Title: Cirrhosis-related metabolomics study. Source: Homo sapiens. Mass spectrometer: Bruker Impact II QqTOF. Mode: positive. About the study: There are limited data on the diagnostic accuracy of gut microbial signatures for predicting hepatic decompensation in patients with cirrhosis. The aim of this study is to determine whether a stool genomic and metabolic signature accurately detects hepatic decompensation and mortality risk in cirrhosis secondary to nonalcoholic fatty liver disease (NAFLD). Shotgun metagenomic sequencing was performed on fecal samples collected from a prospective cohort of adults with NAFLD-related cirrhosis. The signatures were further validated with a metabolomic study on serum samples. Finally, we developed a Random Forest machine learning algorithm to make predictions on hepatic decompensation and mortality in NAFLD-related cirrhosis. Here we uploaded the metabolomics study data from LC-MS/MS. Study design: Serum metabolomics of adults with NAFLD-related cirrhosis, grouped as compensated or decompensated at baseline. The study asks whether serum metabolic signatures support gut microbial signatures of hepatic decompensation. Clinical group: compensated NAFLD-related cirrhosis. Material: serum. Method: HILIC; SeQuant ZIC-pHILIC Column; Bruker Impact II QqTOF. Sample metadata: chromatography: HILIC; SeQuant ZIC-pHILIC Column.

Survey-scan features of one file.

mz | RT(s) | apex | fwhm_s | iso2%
457.333 | 121 | 3.6e3 | 18 | -
617.107 | 121 | 3.6e3 | 15 | -
631.784 | 121 | 3.4e3 | 18 | -
931.652 | 121 | 3.2e3 | 15 | -
602.767 | 121 | 3.0e3 | 12 | -
655.804 | 121 | 2.9e3 | 12 | -
523.875 | 121 | 2.9e3 | 12 | -
607.104 | 121 | 2.7e3 | 12 | -
486.854 | 121 | 2.6e3 | 15 | -
723.849 | 121 | 2.5e3 | 18 | -
604.432 | 124 | 1.3e4 | 18 | -
648.459 | 124 | 1.2e4 | 21 | -
560.406 | 124 | 1.2e4 | 21 | -
516.379 | 124 | 1.2e4 | 21 | -
692.486 | 124 | 1.0e4 | 18 | -
472.353 | 124 | 8.4e3 | 21 | -
736.515 | 124 | 8.3e3 | 18 | 41
794.554 | 124 | 7.0e3 | 18 | -
779.045 | 124 | 6.4e3 | 18 | -
545.388 | 124 | 6.3e3 | 18 | -
428.327 | 124 | 5.8e3 | 18 | -
279.239 | 124 | 5.7e3 | 37 | -
714.506 | 124 | 5.1e3 | 24 | -
838.581 | 124 | 4.8e3 | 18 | -
479.348 | 124 | 4.6e3 | 18 | -
384.303 | 124 | 4.4e3 | 15 | -
709.833 | 124 | 4.4e3 | 21 | -
661.136 | 124 | 4.3e3 | 24 | -
607.767 | 124 | 4.0e3 | 18 | -
852.096 | 124 | 3.9e3 | 15 | -
675.811 | 124 | 3.9e3 | 27 | -
538.381 | 124 | 3.9e3 | 18 | -
641.790 | 124 | 3.8e3 | 21 | -
636.454 | 124 | 3.8e3 | 30 | -
578.414 | 124 | 3.8e3 | 30 | -
627.113 | 124 | 3.7e3 | 21 | -
662.964 | 124 | 3.6e3 | 15 | -
646.791 | 124 | 3.5e3 | 18 | -
680.816 | 124 | 3.5e3 | 15 | -
593.091 | 124 | 3.4e3 | 27 | -
665.807 | 124 | 3.4e3 | 24 | -
719.176 | 124 | 3.3e3 | 24 | -
809.571 | 124 | 3.3e3 | 42 | -
450.326 | 124 | 3.2e3 | 12 | -
681.481 | 124 | 3.2e3 | 30 | -
582.410 | 124 | 3.1e3 | 18 | -
685.154 | 124 | 3.1e3 | 21 | -
617.773 | 124 | 3.1e3 | 18 | -
295.234 | 124 | 3.0e3 | 12 | -
874.610 | 124 | 3.0e3 | 12 | -
767.875 | 124 | 3.0e3 | 15 | -
670.810 | 124 | 2.9e3 | 12 | -
651.131 | 124 | 2.8e3 | 18 | -
946.657 | 124 | 2.8e3 | 12 | -
539.438 | 124 | 2.6e3 | 45 | -
521.427 | 124 | 2.6e3 | 27 | -
502.365 | 127 | 1.5e4 | 18 | -
458.339 | 127 | 1.5e4 | 18 | -
590.418 | 127 | 1.1e4 | 21 | 24
678.473 | 127 | 7.7e3 | 24 | -
370.287 | 127 | 5.4e3 | 15 | -
780.544 | 127 | 5.3e3 | 24 | 65
656.465 | 127 | 5.2e3 | 24 | -
787.556 | 127 | 4.0e3 | 27 | -
831.585 | 127 | 3.9e3 | 27 | -
494.352 | 127 | 3.8e3 | 18 | -
487.343 | 127 | 3.7e3 | 24 | -
622.441 | 127 | 3.7e3 | 24 | -
748.861 | 127 | 3.3e3 | 27 | -
777.882 | 127 | 3.3e3 | 30 | -
714.837 | 127 | 3.2e3 | 18 | -
207.165 | 127 | 3.2e3 | 12 | -
733.853 | 127 | 3.1e3 | 24 | -
753.200 | 127 | 3.0e3 | 15 | -
772.880 | 127 | 3.0e3 | 24 | -
763.205 | 127 | 3.0e3 | 27 | -
758.205 | 127 | 2.9e3 | 12 | -
845.595 | 127 | 2.9e3 | 12 | -
882.610 | 127 | 2.6e3 | 18 | -
728.852 | 127 | 2.6e3 | 12 | -
462.313 | 130 | 2.1e4 | 24 | 14
532.376 | 130 | 1.4e4 | 18 | -
445.287 | 130 | 1.3e4 | 24 | -
546.391 | 130 | 1.3e4 | 21 | -
414.313 | 130 | 1.2e4 | 18 | -
634.445 | 130 | 9.5e3 | 24 | -
309.235 | 130 | 6.5e3 | 15 | -
722.503 | 130 | 6.1e3 | 24 | 65
705.165 | 130 | 4.5e3 | 24 | -
751.533 | 130 | 3.8e3 | 39 | -
743.858 | 130 | 3.5e3 | 18 | -
690.821 | 130 | 3.4e3 | 21 | -
695.158 | 130 | 3.4e3 | 30 | -
811.571 | 130 | 3.1e3 | 24 | -
661.800 | 130 | 2.7e3 | 21 | -
826.580 | 130 | 2.7e3 | 27 | -
752.523 | 130 | 2.6e3 | 36 | -
797.232 | 130 | 2.5e3 | 24 | -
400.298 | 133 | 2.0e4 | 18 | -
444.324 | 133 | 1.9e4 | 18 | -
488.350 | 133 | 1.7e4 | 18 | -
228.202 | 133 | 1.5e4 | 24 | -
251.192 | 133 | 1.3e4 | 15 | -
356.272 | 133 | 1.2e4 | 18 | -
576.404 | 133 | 9.0e3 | 18 | -
620.430 | 133 | 8.2e3 | 21 | -
295.219 | 133 | 7.5e3 | 12 | -
339.245 | 133 | 6.4e3 | 15 | -
664.459 | 133 | 5.6e3 | 18 | -
448.298 | 133 | 5.4e3 | 18 | -
802.567 | 133 | 4.2e3 | 30 | -
708.492 | 133 | 4.0e3 | 27 | -
431.272 | 133 | 3.8e3 | 18 | -
766.542 | 133 | 3.7e3 | 33 | -
759.539 | 133 | 3.6e3 | 68 | -
773.546 | 133 | 3.5e3 | 39 | -
720.172 | 133 | 3.3e3 | 15 | -
255.166 | 133 | 3.2e3 | 12 | -
812.570 | 133 | 2.9e3 | 33 | -
810.571 | 133 | 2.9e3 | 33 | -
816.907 | 133 | 2.6e3 | 15 | -
840.592 | 133 | 2.5e3 | 21 | -
434.282 | 136 | 1.6e4 | 21 | -
474.335 | 136 | 1.2e4 | 18 | -
518.361 | 136 | 7.5e3 | 18 | -
417.256 | 136 | 7.1e3 | 21 | -
562.388 | 136 | 6.2e3 | 18 | -
606.416 | 136 | 4.2e3 | 18 | -
715.506 | 136 | 3.9e3 | 47 | -
817.578 | 136 | 3.6e3 | 36 | -
214.186 | 136 | 3.4e3 | 24 | -
650.449 | 136 | 2.9e3 | 24 | -
386.282 | 139 | 2.0e4 | 18 | -
430.308 | 139 | 1.8e4 | 18 | -
342.256 | 139 | 1.7e4 | 18 | -
281.203 | 139 | 1.5e4 | 15 | -
325.227 | 139 | 1.3e4 | 18 | -
237.176 | 139 | 1.3e4 | 15 | -
420.267 | 139 | 1.2e4 | 21 | -
403.240 | 139 | 1.0e4 | 21 | -
676.466 | 139 | 7.3e3 | 18 | -
335.229 | 139 | 6.5e3 | 24 | -
298.230 | 139 | 4.3e3 | 12 | -
317.219 | 139 | 3.5e3 | 18 | -
788.559 | 139 | 3.4e3 | 56 | -
633.435 | 139 | 3.3e3 | 12 | -
701.498 | 139 | 2.9e3 | 71 | -
552.379 | 139 | 2.8e3 | 15 | -
359.230 | 139 | 2.7e3 | 21 | -
369.255 | 139 | 2.5e3 | 15 | -
389.224 | 142 | 1.2e4 | 18 | -
406.251 | 142 | 1.1e4 | 18 | -
460.319 | 142 | 6.6e3 | 15 | -
530.363 | 142 | 6.4e3 | 15 | -
486.336 | 142 | 6.0e3 | 15 | -
301.223 | 142 | 5.3e3 | 15 | -
706.473 | 142 | 4.7e3 | 15 | -
257.182 | 142 | 4.4e3 | 21 | -
442.310 | 142 | 4.3e3 | 24 | -
398.283 | 142 | 4.1e3 | 15 | -
504.346 | 142 | 4.1e3 | 18 | -
548.372 | 142 | 2.9e3 | 15 | -
135.106 | 142 | 2.8e3 | 12 | -
657.467 | 142 | 2.8e3 | 45 | -
200.170 | 142 | 2.6e3 | 24 | -
791.814 | 142 | 2.6e3 | 39 | -
328.240 | 145 | 1.5e4 | 18 | -
372.266 | 145 | 1.4e4 | 18 | -
416.292 | 145 | 1.0e4 | 18 | -
247.160 | 145 | 8.9e3 | 15 | -
311.214 | 145 | 8.0e3 | 15 | -
229.149 | 145 | 7.3e3 | 24 | -
574.390 | 145 | 7.2e3 | 15 | -
618.416 | 145 | 6.8e3 | 15 | -
284.214 | 145 | 5.8e3 | 12 | -
227.134 | 145 | 4.7e3 | 18 | -
730.518 | 145 | 3.4e3 | 57 | -
117.095 | 145 | 3.4e3 | 15 | -
794.526 | 145 | 2.5e3 | 12 | -
267.187 | 148 | 2.2e4 | 15 | -
223.160 | 148 | 2.0e4 | 15 | -
193.149 | 148 | 1.1e4 | 12 | -
472.319 | 148 | 8.5e3 | 15 | -
516.347 | 148 | 8.2e3 | 15 | -
560.374 | 148 | 8.0e3 | 15 | -
604.400 | 148 | 6.8e3 | 15 | -
392.235 | 148 | 6.7e3 | 18 | -
428.293 | 148 | 5.8e3 | 18 | -
648.427 | 148 | 5.7e3 | 15 | -
375.211 | 148 | 5.0e3 | 15 | -
384.267 | 148 | 4.2e3 | 24 | -
446.193 | 148 | 4.0e3 | 18 | -
736.481 | 148 | 3.8e3 | 12 | -
502.330 | 151 | 8.0e3 | 12 | -
546.357 | 151 | 7.1e3 | 12 | -
590.384 | 151 | 5.6e3 | 15 | -
402.276 | 151 | 4.5e3 | 15 | -
378.220 | 151 | 4.0e3 | 18 | -
172.139 | 151 | 3.9e3 | 18 | -
634.410 | 151 | 3.8e3 | 15 | -
